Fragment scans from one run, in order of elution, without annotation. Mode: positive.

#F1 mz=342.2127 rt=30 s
mz,intensity
69.034,36
70.065,36
75.044,30
83.049,33
84.081,61
85.065,30
92.976,26
96.050,27
97.028,41
101.060,54
116.071,32
129.102,35
130.087,53
131.071,48
147.101,31
149.081,32
169.964,26
182.030,29
213.124,43
213.752,27
216.991,28
225.967,30
243.134,47
297.155,100

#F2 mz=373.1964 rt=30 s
mz,intensity
55.055,5
57.995,6
70.065,12
72.081,10
84.081,8
86.097,13
97.029,7
97.928,6
113.047,6
128.070,7
130.087,7
134.045,7
141.022,7
196.944,6
250.245,7
270.012,8
364.326,7
373.197,100

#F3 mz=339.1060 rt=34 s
mz,intensity
70.066,9
84.081,10
120.081,14
160.208,7
172.042,8
193.879,10
195.114,7
207.113,17
236.140,8
334.150,9
339.105,100

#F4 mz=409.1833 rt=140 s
mz,intensity
53.935,4
71.880,5
84.081,7
86.097,15
91.888,8
97.084,5
100.850,5
138.176,5
176.864,5
201.124,9
224.804,5
235.146,6
278.161,6
282.846,5
312.288,6
321.237,6
335.208,7
409.183,100

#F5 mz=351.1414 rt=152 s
mz,intensity
66.963,2
69.095,2
70.066,4
84.081,3
86.097,3
90.976,3
91.889,3
101.931,2
116.071,3
172.906,3
179.129,2
188.860,3
201.103,3
244.097,3
244.262,3
351.142,100

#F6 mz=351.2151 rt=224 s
mz,intensity
71.049,7
80.948,12
83.086,7
90.977,16
91.054,7
91.889,9
93.070,7
95.086,16
100.101,7
101.060,13
105.070,13
107.086,9
109.065,8
123.117,7
125.060,7
125.097,8
137.060,11
170.998,7
180.102,8
182.118,17
183.102,15
189.128,7
207.102,7
209.117,7
246.834,7
301.673,7
333.206,12
351.214,100

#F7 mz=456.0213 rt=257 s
mz,intensity
55.899,6
79.055,8
81.070,9
85.065,7
88.075,7
91.888,15
93.070,8
95.086,13
97.065,7
119.086,10
121.101,12
123.042,11
123.080,9
134.854,6
135.117,7
136.049,6
145.101,10
147.117,11
157.199,8
165.091,9
199.001,6
239.205,7
267.120,9
371.119,8
409.839,8
435.809,7
439.232,16
456.021,100
